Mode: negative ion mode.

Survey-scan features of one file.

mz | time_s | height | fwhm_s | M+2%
680.964 | 98 | 4.2e1 | 6 | -
372.039 | 98 | 2.7e2 | 8 | -
873.086 | 98 | 8.9e1 | 7 | -
897.050 | 98 | 3.8e1 | 6 | -
436.015 | 99 | 3.7e3 | 11 | -
438.030 | 99 | 1.1e3 | 10 | -
911.034 | 99 | 2.4e2 | 7 | 47
873.072 | 99 | 8.0e1 | 5 | 42
439.040 | 99 | 1.9e2 | 7 | -
604.958 | 100 | 8.2e1 | 5 | -
589.999 | 101 | 4.6e1 | 4 | -
913.238 | 106 | 4.2e1 | 4 | -
913.258 | 106 | 5.9e1 | 3 | -
598.091 | 109 | 3.8e1 | 3 | -
330.114 | 110 | 7.2e1 | 3 | -
935.260 | 111 | 3.5e1 | 4 | -
763.205 | 113 | 2.3e2 | 4 | 26
427.139 | 113 | 8.9e1 | 4 | -
611.133 | 114 | 7.7e2 | 4 | 16
665.049 | 114 | 5.5e1 | 5 | -
180.068 | 114 | 3.8e1 | 5 | -
180.063 | 114 | 4.9e1 | 4 | -
306.075 | 114 | 3.6e1 | 12 | -
513.137 | 115 | 1.5e2 | 6 | -
137.007 | 115 | 4.9e1 | 57 | -
326.107 | 115 | 4.2e1 | 3 | -
911.242 | 117 | 5.4e1 | 3 | -
645.177 | 118 | 1.1e2 | 4 | -
763.204 | 119 | 2.2e2 | 3 | -
515.156 | 119 | 1.2e2 | 4 | -
548.967 | 120 | 6.5e1 | 4 | -
450.040 | 121 | 2.5e3 | 3 | -
451.053 | 121 | 5.0e2 | 4 | -
452.047 | 121 | 4.9e2 | 4 | 9
647.193 | 121 | 1.3e2 | 4 | -
685.171 | 124 | 1.2e2 | 4 | -
355.105 | 130 | 4.1e1 | 4 | -
340.121 | 131 | 1.1e2 | 3 | -
303.065 | 133 | 3.8e1 | 3 | -
135.045 | 134 | 4.4e1 | 2 | -
137.007 | 136 | 5.7e1 | 48 | -
325.102 | 138 | 3.9e1 | 2 | -
536.104 | 139 | 4.1e2 | 3 | -
418.078 | 143 | 7.6e1 | 4 | -
464.063 | 144 | 8.7e2 | 2 | 19
224.054 | 145 | 1.3e2 | 3 | -
303.069 | 148 | 1.6e2 | 3 | -
147.041 | 154 | 4.7e1 | 3 | -
164.069 | 154 | 6.9e1 | 3 | -
338.085 | 155 | 9.2e1 | 3 | -
479.032 | 155 | 1.0e2 | 4 | -
477.024 | 155 | 9.4e1 | 3 | -
479.040 | 156 | 8.6e1 | 4 | -
413.985 | 159 | 7.9e1 | 3 | -
316.072 | 160 | 2.4e2 | 3 | -
414.994 | 160 | 5.3e1 | 4 | -
322.089 | 161 | 1.6e2 | 2 | -
727.189 | 164 | 4.3e1 | 3 | -
138.052 | 166 | 4.6e1 | 3 | -
478.069 | 172 | 3.0e3 | 2 | -
479.081 | 172 | 6.9e2 | 3 | -
480.077 | 172 | 6.3e2 | 3 | -
576.996 | 172 | 1.2e2 | 4 | -
197.043 | 172 | 5.3e1 | 3 | -
137.009 | 178 | 4.8e1 | 7 | -
727.184 | 178 | 3.1e2 | 3 | 9
137.006 | 183 | 4.9e1 | 13 | -
421.044 | 187 | 2.5e3 | 3 | -
894.001 | 187 | 4.8e2 | 2 | -
499.998 | 187 | 3.4e2 | 3 | -
423.045 | 187 | 2.7e2 | 4 | -
1316.058 | 187 | 2.5e2 | 3 | -
865.060 | 187 | 1.8e2 | 3 | -
1315.053 | 187 | 1.7e2 | 2 | -
886.151 | 187 | 7.8e1 | 2 | -
761.139 | 187 | 7.6e1 | 2 | -
519.960 | 187 | 7.2e1 | 3 | -
867.050 | 187 | 5.6e1 | 3 | -
490.003 | 187 | 3.8e1 | 3 | -
152.895 | 187 | 3.5e1 | 4 | -
422.036 | 188 | 2.5e3 | 3 | -
420.656 | 188 | 6.8e2 | 2 | -
841.085 | 188 | 4.2e2 | 3 | -
420.524 | 188 | 3.9e2 | 2 | -
1318.067 | 188 | 1.5e2 | 2 | -
897.006 | 188 | 9.8e1 | 3 | -
520.950 | 188 | 5.4e1 | 4 | -
274.993 | 188 | 4.3e1 | 3 | -
880.045 | 188 | 4.2e1 | 5 | -
372.041 | 188 | 3.5e1 | 4 | -
508.096 | 188 | 2.1e2 | 3 | -
436.034 | 189 | 7.2e2 | 5 | 16
324.137 | 189 | 1.3e2 | 3 | -
323.129 | 190 | 6.9e2 | 4 | -
285.057 | 193 | 3.2e2 | 3 | -
161.081 | 193 | 3.6e1 | 3 | -
371.093 | 193 | 2.1e2 | 3 | -
137.009 | 195 | 6.3e1 | 20 | -
551.170 | 198 | 1.8e2 | 3 | -
496.103 | 203 | 1.7e2 | 3 | -
940.153 | 203 | 6.9e2 | 3 | 33
428.100 | 203 | 2.6e2 | 3 | -
572.054 | 203 | 2.0e2 | 3 | -
964.114 | 203 | 8.8e1 | 2 | -
995.066 | 203 | 6.6e1 | 3 | -
371.096 | 203 | 5.8e1 | 3 | -
194.926 | 203 | 4.1e1 | 3 | -
274.989 | 203 | 3.9e1 | 4 | -
447.004 | 204 | 4.9e3 | 2 | -
449.026 | 204 | 2.3e3 | 3 | -
494.095 | 204 | 1.8e3 | 3 | -
495.088 | 204 | 3.0e2 | 3 | -
527.007 | 204 | 2.6e2 | 3 | -
941.155 | 204 | 2.1e2 | 4 | -
1442.132 | 204 | 1.4e2 | 2 | -
927.102 | 204 | 1.1e2 | 3 | -
1441.128 | 204 | 8.9e1 | 2 | -
933.065 | 204 | 8.9e1 | 2 | -
1091.030 | 204 | 3.7e1 | 2 | -
972.153 | 204 | 3.6e1 | 3 | -
609.099 | 204 | 3.6e1 | 2 | -
447.682 | 204 | 9.9e2 | 2 | -
815.148 | 204 | 6.8e2 | 3 | -
895.103 | 204 | 5.8e2 | 2 | 32
447.546 | 204 | 4.6e2 | 2 | -
948.013 | 204 | 4.0e2 | 4 | -
917.087 | 204 | 1.9e2 | 4 | 79
388.069 | 204 | 1.3e2 | 3 | -
1399.080 | 204 | 1.1e2 | 3 | -
290.982 | 204 | 9.4e1 | 3 | -
259.009 | 204 | 8.9e1 | 3 | -
1396.083 | 204 | 8.7e1 | 2 | 85
445.033 | 204 | 6.8e1 | 4 | -
545.013 | 204 | 6.7e1 | 5 | -
481.049 | 204 | 6.0e1 | 5 | -
446.030 | 204 | 6.0e1 | 4 | -
921.065 | 204 | 4.7e1 | 4 | -
597.930 | 204 | 4.6e1 | 4 | -
911.124 | 204 | 3.9e1 | 2 | -
450.047 | 205 | 3.8e2 | 4 | -
479.038 | 205 | 2.8e2 | 4 | -
463.048 | 205 | 1.6e2 | 4 | -
477.025 | 205 | 7.1e1 | 4 | -
489.021 | 205 | 3.9e1 | 5 | -
545.967 | 205 | 1.9e2 | 4 | -
420.035 | 205 | 6.9e1 | 6 | -
517.977 | 205 | 3.6e1 | 4 | -
451.046 | 206 | 2.2e2 | 6 | -
223.060 | 207 | 2.1e2 | 3 | -
769.199 | 207 | 3.7e1 | 2 | -
137.008 | 208 | 5.2e1 | 26 | -
901.259 | 209 | 8.5e1 | 3 | -
551.164 | 209 | 3.9e1 | 5 | -
388.069 | 211 | 1.1e2 | 4 | -
446.107 | 213 | 6.3e1 | 3 | -
755.192 | 213 | 1.0e2 | 3 | -
755.200 | 214 | 1.2e2 | 3 | -
371.094 | 220 | 6.0e1 | 4 | -
299.075 | 220 | 3.7e1 | 3 | -
521.194 | 221 | 5.2e1 | 3 | -
508.092 | 222 | 1.1e2 | 3 | -
771.191 | 224 | 5.1e2 | 3 | 13
739.195 | 225 | 2.9e3 | 3 | 10
1133.293 | 225 | 8.7e1 | 3 | -
434.053 | 227 | 1.4e3 | 4 | -
450.050 | 228 | 6.5e2 | 4 | 15
435.062 | 228 | 3.7e2 | 3 | -
436.056 | 228 | 3.4e2 | 3 | -
422.055 | 228 | 5.2e2 | 4 | -
386.110 | 230 | 1.0e3 | 4 | -
531.038 | 230 | 2.3e2 | 4 | -
221.076 | 230 | 6.0e1 | 3 | -
860.108 | 230 | 5.0e1 | 4 | -
526.033 | 230 | 3.5e1 | 4 | -
205.043 | 230 | 1.1e3 | 3 | -
223.055 | 230 | 9.4e2 | 2 | 2
824.134 | 230 | 5.9e2 | 3 | 18
247.058 | 230 | 4.6e2 | 4 | -
871.151 | 230 | 2.8e2 | 3 | 38
1210.259 | 230 | 2.7e2 | 3 | 40
190.023 | 230 | 2.6e2 | 5 | -
771.225 | 230 | 1.6e2 | 2 | -
164.045 | 230 | 1.4e2 | 4 | -
325.090 | 230 | 1.4e2 | 3 | -
607.159 | 230 | 6.7e1 | 3 | -
841.191 | 230 | 4.8e1 | 2 | -
116.928 | 230 | 4.3e1 | 10 | -
207.051 | 230 | 3.7e1 | 3 | -
530.030 | 231 | 4.0e2 | 3 | -
551.169 | 231 | 2.4e2 | 4 | -
206.053 | 231 | 2.0e2 | 4 | -
265.067 | 231 | 1.4e2 | 4 | -
769.209 | 231 | 9.8e1 | 4 | -
473.085 | 231 | 7.0e1 | 3 | -
367.100 | 231 | 3.9e1 | 4 | -
870.159 | 231 | 3.8e1 | 4 | -
400.095 | 231 | 3.7e1 | 4 | -
509.972 | 232 | 4.3e1 | 6 | -
137.009 | 232 | 4.5e1 | 19 | -
593.150 | 233 | 1.4e2 | 3 | -
